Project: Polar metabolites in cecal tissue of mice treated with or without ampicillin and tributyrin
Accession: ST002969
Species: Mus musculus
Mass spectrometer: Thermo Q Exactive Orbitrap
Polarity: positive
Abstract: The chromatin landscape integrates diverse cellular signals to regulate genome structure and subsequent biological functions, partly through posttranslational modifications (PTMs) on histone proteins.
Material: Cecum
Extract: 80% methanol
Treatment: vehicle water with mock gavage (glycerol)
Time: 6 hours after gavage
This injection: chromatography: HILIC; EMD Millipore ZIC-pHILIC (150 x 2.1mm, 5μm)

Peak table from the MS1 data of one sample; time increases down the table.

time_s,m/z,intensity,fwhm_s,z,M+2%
291,274.165,5.1e4,9,-,-
291,213.148,5.0e4,11,-,-
291,195.138,4.6e4,13,-,-
291,159.113,4.5e4,24,-,-
291,295.227,4.5e4,11,-,-
291,346.259,4.4e4,9,-,-
291,345.219,4.3e4,5,-,-
291,326.232,4.3e4,7,-,-
291,256.191,3.7e4,7,-,-
291,216.123,3.7e4,11,-,-
291,243.099,3.5e4,11,-,-
291,215.128,3.4e4,9,-,-
291,208.169,3.4e4,22,-,-
291,631.431,4.8e5,9,1,-
291,528.310,4.6e5,7,1,-
291,531.309,3.1e5,9,1,-
291,510.392,3.1e5,9,1,-
291,550.278,2.8e5,7,-,-
291,494.361,2.8e5,11,1,-
291,504.307,2.7e5,9,1,-
291,508.340,2.2e5,9,1,-
291,446.259,2.2e5,7,-,-
291,462.297,2.0e5,7,1,-
291,514.283,1.8e5,9,-,-
291,442.352,1.6e5,9,-,-
291,444.369,1.6e5,7,-,-
291,490.353,1.5e5,13,1,25
291,515.348,1.3e5,7,-,-
291,872.600,1.2e5,5,-,-
291,858.620,1.0e5,7,-,-
291,440.337,7.5e4,9,-,-
291,484.282,6.6e4,5,-,-
291,564.301,5.9e4,7,-,-
291,538.422,5.8e4,13,-,-
291,476.276,5.6e4,9,-,-
291,765.526,4.6e4,28,-,-
293,160.097,4.5e5,9,-,-
293,258.243,4.0e5,7,1,-
293,147.076,2.1e5,9,-,-
293,206.085,1.4e5,9,-,-
293,424.305,1.4e5,9,-,-
293,375.289,1.3e5,9,-,-
293,302.196,1.2e5,16,-,-
293,201.112,1.1e5,11,-,-
293,97.076,1.0e5,11,-,-
293,318.300,9.9e4,13,-,-
293,326.378,8.6e4,9,-,-
293,245.138,8.5e4,9,-,-
293,183.102,8.2e4,14,-,-
293,339.268,8.1e4,9,-,-
293,181.097,8.1e4,9,-,-
293,210.092,7.8e4,7,-,-
293,154.086,7.7e4,11,-,-
293,157.097,7.7e4,16,-,-
293,373.274,7.4e4,9,-,-
293,350.163,7.2e4,7,-,-
293,353.232,6.4e4,27,-,-
293,260.128,5.8e4,7,-,-
293,228.159,5.8e4,11,-,-
293,154.050,5.4e4,9,-,-
293,258.170,5.2e4,13,-,-
293,264.144,5.1e4,11,-,-
293,232.118,5.1e4,24,-,-
293,199.096,5.1e4,11,-,-
293,169.097,4.9e4,13,-,-
293,249.133,4.9e4,5,-,-
293,227.128,4.7e4,16,-,-
293,246.134,4.4e4,14,-,-
293,202.107,4.1e4,22,-,-
293,240.159,4.1e4,11,-,-
293,198.185,4.0e4,11,-,-
293,262.144,3.7e4,9,-,-
293,309.206,3.7e4,9,-,-
293,171.102,3.7e4,22,-,-
293,242.175,3.6e4,7,-,-
293,229.107,3.4e4,11,-,-
293,293.211,3.3e4,9,-,-
293,512.335,4.8e5,9,1,-
293,540.366,4.6e5,9,1,-
293,694.464,3.5e5,9,1,-
293,536.335,3.5e5,7,1,-
293,468.345,3.4e5,9,1,-
293,802.618,3.4e5,7,1,-
293,767.580,2.9e5,7,-,-
293,452.277,2.9e5,7,1,-
293,554.347,2.8e5,7,1,-
293,440.314,2.7e5,7,1,-
293,478.322,2.3e5,9,1,-
293,652.418,2.0e5,9,-,-
293,680.449,1.9e5,7,1,-
293,462.267,1.9e5,9,-,-
293,517.302,1.7e5,11,-,-
293,510.319,1.7e5,7,-,-
293,591.318,1.6e5,9,1,-
293,874.615,1.5e5,7,-,-
293,536.269,1.4e5,7,-,-
293,846.584,1.4e5,7,1,-
293,452.313,1.4e5,9,-,-
293,468.368,1.3e5,9,-,-
293,515.315,9.4e4,9,-,-
293,473.341,7.8e4,9,-,-
293,548.406,4.4e4,16,-,-
293,729.590,4.1e4,28,-,-
293,477.348,3.5e4,9,-,-
295,72.999,1.6e5,13,-,-
295,127.086,1.4e5,13,-,-
295,362.253,1.3e5,9,-,-
295,332.331,8.6e4,9,-,-
295,298.347,6.2e4,9,-,-
295,331.267,6.0e4,39,-,-
295,126.077,5.9e4,9,-,-
295,115.050,5.7e4,7,-,-
295,194.139,4.9e4,11,-,-
295,131.081,4.4e4,52,-,-
295,58.065,4.3e4,9,-,-
295,140.071,4.3e4,13,-,-
295,72.044,3.5e4,26,-,-
295,204.069,3.3e4,7,-,-
295,605.550,4.3e5,15,1,-
295,568.365,4.1e5,7,1,-
295,762.528,3.6e5,13,1,-
295,839.561,3.2e5,15,-,-
295,638.402,2.9e5,7,1,-
295,552.329,1.5e5,11,1,-
295,610.372,1.4e5,11,-,-
295,498.323,1.2e5,7,-,-
295,567.369,8.7e4,5,-,-
295,748.585,8.4e4,11,-,-
295,773.587,7.6e4,24,-,-
295,621.308,7.4e4,60,-,-
295,732.606,7.3e4,17,-,-
295,801.584,6.8e4,7,-,-
295,818.588,6.7e4,13,1,-
295,729.561,6.3e4,50,-,-
295,808.512,5.7e4,15,-,-
295,680.413,5.2e4,7,-,-
295,655.565,4.8e4,9,-,-
295,784.512,4.7e4,13,-,-
295,782.601,4.7e4,7,-,-
295,550.423,4.4e4,5,-,-
295,815.690,4.3e4,62,-,-
295,730.634,4.1e4,5,-,-
296,192.069,4.1e5,11,1,-
296,196.076,2.6e5,11,-,-
296,284.331,2.5e5,13,1,-
296,170.092,7.8e4,13,-,-
296,306.181,6.6e4,11,-,-
296,286.310,5.8e4,13,-,-
296,199.108,5.3e4,13,-,-
296,182.049,5.1e4,7,-,-
296,259.129,4.6e4,11,-,-
296,226.107,4.0e4,15,-,-
297,563.405,2.7e5,11,1,-
297,844.605,8.6e4,13,-,-
297,799.571,7.9e4,11,-,-
297,796.584,7.6e4,22,1,-
297,755.576,5.4e4,36,-,-
297,689.558,4.6e4,15,-,-
297,489.321,4.3e4,11,-,-
297,866.588,3.8e4,11,-,-
297,846.620,3.6e4,26,-,-
298,187.096,2.4e5,13,1,-
298,204.123,2.2e5,15,1,-
298,127.050,1.2e5,13,-,-
298,304.300,8.8e4,17,1,-
298,248.114,8.4e4,13,-,-
298,169.086,7.2e4,18,-,-
298,250.128,6.4e4,13,-,-
298,188.092,6.2e4,18,-,-
298,204.087,5.0e4,11,-,-
298,123.080,5.0e4,84,-,-
298,310.310,3.5e4,80,-,-
299,790.621,1.2e5,32,-,-
299,506.347,6.8e4,11,-,-
299,690.506,4.3e4,62,-,-
300,126.055,4.0e5,11,-,-
300,149.071,7.3e4,11,-,-
300,773.624,4.4e4,69,1,-
302,109.032,1.9e5,11,-,-
302,235.119,1.5e5,15,1,-
302,168.102,5.7e4,17,-,-
302,229.199,3.2e4,75,-,-
304,176.092,1.3e5,24,-,-
304,72.999,8.6e4,9,-,-
304,158.098,7.6e4,17,-,-
304,145.985,6.2e4,142,-,-
304,531.274,4.6e4,73,1,-
306,103.955,3.9e4,128,-,-
306,472.343,5.3e4,13,1,-
306,500.375,4.2e4,15,1,-
306,520.509,3.8e4,77,1,-
308,189.148,4.3e4,111,-,-
308,288.217,3.5e4,26,-,-
315,339.345,7.5e4,130,-,-
315,198.087,4.1e4,17,-,-
315,598.364,5.3e4,36,1,-
315,722.510,4.5e4,75,1,-
317,565.566,3.6e4,115,-,-
319,289.158,3.3e4,21,-,-
321,330.264,3.0e5,41,-,-
